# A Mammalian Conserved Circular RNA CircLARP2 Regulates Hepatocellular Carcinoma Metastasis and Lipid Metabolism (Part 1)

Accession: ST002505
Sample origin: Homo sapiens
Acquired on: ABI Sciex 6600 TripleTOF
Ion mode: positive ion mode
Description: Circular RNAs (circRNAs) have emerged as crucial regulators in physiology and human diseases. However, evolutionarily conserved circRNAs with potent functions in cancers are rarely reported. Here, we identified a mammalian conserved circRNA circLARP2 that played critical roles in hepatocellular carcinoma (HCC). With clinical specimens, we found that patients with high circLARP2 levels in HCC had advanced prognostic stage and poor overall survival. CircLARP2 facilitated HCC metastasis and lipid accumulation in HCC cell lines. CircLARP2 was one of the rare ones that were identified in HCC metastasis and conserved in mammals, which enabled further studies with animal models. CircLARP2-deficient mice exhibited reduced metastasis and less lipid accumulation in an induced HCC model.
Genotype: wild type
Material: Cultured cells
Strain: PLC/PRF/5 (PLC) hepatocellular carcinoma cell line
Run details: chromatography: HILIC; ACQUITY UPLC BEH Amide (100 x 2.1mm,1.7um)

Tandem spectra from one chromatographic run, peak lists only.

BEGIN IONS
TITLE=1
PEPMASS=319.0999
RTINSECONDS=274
81.995 15
85.025 15
115.986 15
141.992 30
142.006 15
144.007 30
144.014 45
159.066 15
187.999 100
218.146 15
END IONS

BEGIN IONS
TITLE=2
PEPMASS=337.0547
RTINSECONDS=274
81.995 16
82.000 16
85.025 16
86.959 24
120.100 32
141.996 32
144.012 73
188.009 100
218.123 16
218.134 32
END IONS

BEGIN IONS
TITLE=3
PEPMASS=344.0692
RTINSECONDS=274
70.065 100
114.890 100
285.114 100
END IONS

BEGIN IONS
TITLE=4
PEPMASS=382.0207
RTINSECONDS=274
191.933 50
251.163 50
264.084 50
266.990 50
308.076 50
341.066 100
341.086 50
END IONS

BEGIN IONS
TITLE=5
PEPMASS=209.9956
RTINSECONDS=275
40.963 100
END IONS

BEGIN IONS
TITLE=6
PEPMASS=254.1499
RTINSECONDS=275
94.064 5
137.069 100
END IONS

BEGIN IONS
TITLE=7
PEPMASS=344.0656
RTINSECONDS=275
40.960 33
120.959 33
137.064 33
137.074 67
161.993 67
257.120 33
286.079 33
327.079 100
END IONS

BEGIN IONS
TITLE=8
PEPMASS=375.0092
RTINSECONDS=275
84.075 100
156.041 100
177.984 100
214.077 100
END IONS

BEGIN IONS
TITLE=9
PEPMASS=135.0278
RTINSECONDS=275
44.051 67
44.978 33
46.977 100
58.063 33
59.067 33
60.990 33
63.005 33
72.988 33
73.999 33
89.018 33
END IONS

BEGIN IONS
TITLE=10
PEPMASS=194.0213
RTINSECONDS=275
40.963 100
107.042 50
END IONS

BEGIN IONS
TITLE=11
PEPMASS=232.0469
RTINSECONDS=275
56.049 10
61.011 10
82.998 21
85.028 59
133.094 16
146.060 10
156.016 10
160.065 10
160.074 21
161.085 100
END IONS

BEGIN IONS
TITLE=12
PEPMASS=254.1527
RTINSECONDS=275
94.060 2
137.069 100
195.112 5
END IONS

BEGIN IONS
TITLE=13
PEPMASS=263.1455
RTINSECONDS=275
40.959 100
60.057 67
86.097 67
108.038 33
112.898 33
144.074 67
186.080 67
204.094 67
221.120 100
246.125 67
END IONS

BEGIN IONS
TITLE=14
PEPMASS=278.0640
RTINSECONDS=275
59.063 100
195.923 25
278.062 25
END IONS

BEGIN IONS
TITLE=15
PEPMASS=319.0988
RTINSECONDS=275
81.993 50
112.901 100
137.053 50
141.992 50
142.006 50
144.004 50
144.020 50
187.999 100
212.073 50
END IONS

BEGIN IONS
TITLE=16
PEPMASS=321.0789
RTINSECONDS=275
104.047 33
104.060 67
112.889 67
114.894 67
116.042 33
128.032 33
156.072 33
156.083 33
160.106 33
172.032 100
END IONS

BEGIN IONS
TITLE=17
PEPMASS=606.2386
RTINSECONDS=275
507.188 8
606.246 100
END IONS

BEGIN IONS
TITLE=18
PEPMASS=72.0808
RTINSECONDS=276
55.057 33
72.080 100
END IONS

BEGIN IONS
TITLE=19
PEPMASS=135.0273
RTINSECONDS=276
46.976 100
53.039 50
57.035 50
63.006 50
72.988 50
79.003 50
89.020 50
END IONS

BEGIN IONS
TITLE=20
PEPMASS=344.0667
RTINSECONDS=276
98.983 50
257.115 100
264.148 50
327.069 50
END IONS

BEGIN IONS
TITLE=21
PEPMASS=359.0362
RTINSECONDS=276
143.110 50
223.063 50
223.076 100
240.100 100
END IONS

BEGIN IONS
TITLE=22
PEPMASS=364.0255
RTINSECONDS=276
94.928 100
END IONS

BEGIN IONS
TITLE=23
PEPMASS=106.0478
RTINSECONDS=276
45.037 100
END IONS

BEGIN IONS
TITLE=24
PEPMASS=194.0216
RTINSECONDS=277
40.963 100
45.045 100
135.050 100
END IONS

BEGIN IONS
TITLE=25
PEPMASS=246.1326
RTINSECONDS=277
43.015 4
57.029 4
57.070 4
58.070 7
60.080 11
85.025 100
103.036 4
144.105 7
162.102 7
162.118 7
END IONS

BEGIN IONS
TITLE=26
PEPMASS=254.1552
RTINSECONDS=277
70.066 2
94.064 3
98.060 2
125.071 2
137.068 100
167.116 3
194.129 2
195.114 16
END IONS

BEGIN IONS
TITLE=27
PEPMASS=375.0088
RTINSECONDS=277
134.082 100
END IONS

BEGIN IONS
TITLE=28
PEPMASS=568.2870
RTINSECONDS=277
209.999 3
225.973 3
271.125 8
281.147 8
288.145 5
434.191 3
469.219 8
469.238 5
469.253 3
568.295 100
END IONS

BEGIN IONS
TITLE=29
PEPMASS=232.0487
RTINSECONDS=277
61.011 14
82.998 14
85.028 40
126.039 9
133.092 14
146.053 9
146.072 9
160.083 18
161.080 100
176.104 9
END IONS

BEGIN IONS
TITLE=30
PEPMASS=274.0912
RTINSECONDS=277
44.050 23
94.060 23
110.051 11
121.017 11
121.032 23
124.069 11
125.021 11
125.033 11
126.053 11
137.068 100
END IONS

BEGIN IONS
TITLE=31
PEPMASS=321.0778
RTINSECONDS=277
104.048 100
104.100 50
128.036 100
172.025 100
182.021 50
199.067 50
228.048 100
228.061 50
256.053 50
275.061 50
END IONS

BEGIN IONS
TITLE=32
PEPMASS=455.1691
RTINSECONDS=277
133.057 14
210.001 14
225.971 41
356.109 27
356.125 14
455.169 100
END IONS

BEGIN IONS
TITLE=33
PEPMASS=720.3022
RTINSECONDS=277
225.978 100
END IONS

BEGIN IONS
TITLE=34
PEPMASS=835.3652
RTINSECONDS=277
832.806 100
END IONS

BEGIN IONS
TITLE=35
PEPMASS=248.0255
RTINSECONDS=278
79.978 25
81.997 75
86.954 75
93.992 25
98.972 50
115.981 50
139.982 50
142.004 75
144.019 100
187.998 50
END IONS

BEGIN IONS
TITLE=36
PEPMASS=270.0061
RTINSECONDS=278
81.995 32
93.998 47
113.967 16
141.997 79
144.016 100
152.040 16
188.002 47
188.017 16
END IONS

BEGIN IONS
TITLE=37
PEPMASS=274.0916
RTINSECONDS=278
44.050 50
85.023 25
86.058 25
94.063 25
95.050 50
106.082 25
110.063 25
121.028 100
121.034 25
137.068 100
END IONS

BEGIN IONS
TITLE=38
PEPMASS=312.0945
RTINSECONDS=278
76.039 50
86.094 100
87.038 50
88.039 50
92.016 50
130.043 50
131.046 100
134.030 50
136.045 50
137.063 50
END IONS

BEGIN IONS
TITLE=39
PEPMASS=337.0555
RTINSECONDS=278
81.992 15
112.007 10
115.984 25
120.105 10
141.989 10
142.001 25
144.016 45
188.007 100
206.006 10
218.138 10
END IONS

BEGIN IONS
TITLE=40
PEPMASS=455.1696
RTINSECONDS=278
171.108 20
224.007 20
225.957 20
225.971 40
356.093 40
356.112 20
356.149 20
455.175 100
END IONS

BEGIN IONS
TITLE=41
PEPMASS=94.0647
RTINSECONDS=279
94.056 33
94.073 100
END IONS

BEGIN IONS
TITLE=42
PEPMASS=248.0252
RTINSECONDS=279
81.996 37
86.956 37
94.002 37
98.955 19
98.972 37
100.971 37
115.984 19
139.975 19
141.997 100
144.009 37
END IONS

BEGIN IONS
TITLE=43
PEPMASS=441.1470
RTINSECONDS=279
40.962 14
194.026 41
209.993 14
441.146 100
END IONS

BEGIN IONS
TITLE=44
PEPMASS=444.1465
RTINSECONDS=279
84.038 25
444.141 100
END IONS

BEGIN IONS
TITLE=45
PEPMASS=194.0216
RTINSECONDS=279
107.070 100
135.042 100
END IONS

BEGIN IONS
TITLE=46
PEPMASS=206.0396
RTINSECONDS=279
45.041 67
83.002 100
84.039 33
111.007 33
116.058 33
118.068 67
118.082 33
119.064 67
120.006 33
124.014 33
END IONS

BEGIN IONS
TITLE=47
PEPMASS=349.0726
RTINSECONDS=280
67.982 5
96.010 11
124.008 76
139.988 11
141.992 11
156.032 11
167.992 27
188.011 11
200.024 100
200.040 16
END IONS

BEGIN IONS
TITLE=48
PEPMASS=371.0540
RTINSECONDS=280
70.064 20
71.082 20
118.084 40
129.050 40
138.056 40
150.052 40
150.064 40
254.152 100
254.168 80
339.026 60
END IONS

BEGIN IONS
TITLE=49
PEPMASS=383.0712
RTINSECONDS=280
162.064 67
162.077 67
189.983 67
222.001 67
236.013 67
254.029 100
319.017 67
351.033 100
351.057 100
383.071 100
END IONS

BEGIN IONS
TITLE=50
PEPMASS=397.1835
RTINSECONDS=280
187.998 67
209.995 67
225.963 67
226.011 33
298.117 33
324.062 100
324.087 33
337.053 33
END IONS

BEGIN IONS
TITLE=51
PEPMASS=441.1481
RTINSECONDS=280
72.082 16
194.018 16
210.005 16
223.961 16
365.061 16
383.065 32
441.143 100
END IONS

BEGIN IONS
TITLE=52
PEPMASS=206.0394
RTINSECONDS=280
43.028 20
45.046 20
82.998 100
84.044 60
118.061 20
119.072 40
124.031 40
144.078 20
147.048 20
147.063 20
END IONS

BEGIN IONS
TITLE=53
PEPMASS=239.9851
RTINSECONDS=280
40.963 100
84.043 18
98.973 18
165.066 35
168.083 35
178.069 18
179.055 18
179.075 18
180.085 18
195.078 35
END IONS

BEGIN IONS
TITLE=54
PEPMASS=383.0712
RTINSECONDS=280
84.046 40
145.054 60
162.079 80
189.976 60
189.989 40
222.007 100
319.022 60
351.049 80
365.053 100
383.071 60
END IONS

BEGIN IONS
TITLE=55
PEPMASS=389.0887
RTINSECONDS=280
72.082 19
86.097 39
129.051 19
206.034 100
END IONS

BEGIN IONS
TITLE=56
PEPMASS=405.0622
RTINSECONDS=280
72.080 12
114.052 12
161.093 6
174.014 6
206.030 12
206.055 6
222.011 100
273.144 6
END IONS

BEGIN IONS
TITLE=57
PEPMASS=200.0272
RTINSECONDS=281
54.984 25
67.982 25
70.062 50
70.071 50
72.079 25
96.010 50
98.962 25
98.977 100
120.074 25
124.001 50
END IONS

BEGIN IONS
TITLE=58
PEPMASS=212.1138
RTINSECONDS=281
93.027 20
94.036 40
97.049 20
109.039 20
111.057 20
111.071 20
136.063 100
137.069 20
151.058 20
212.112 100
END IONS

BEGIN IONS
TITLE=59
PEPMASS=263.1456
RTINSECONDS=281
60.058 50
84.043 25
98.061 50
126.050 25
144.056 25
150.070 50
203.116 50
204.091 100
221.124 75
246.112 100
END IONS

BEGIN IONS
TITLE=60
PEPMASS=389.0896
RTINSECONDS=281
72.080 11
129.048 4
168.961 4
174.012 4
206.035 100
END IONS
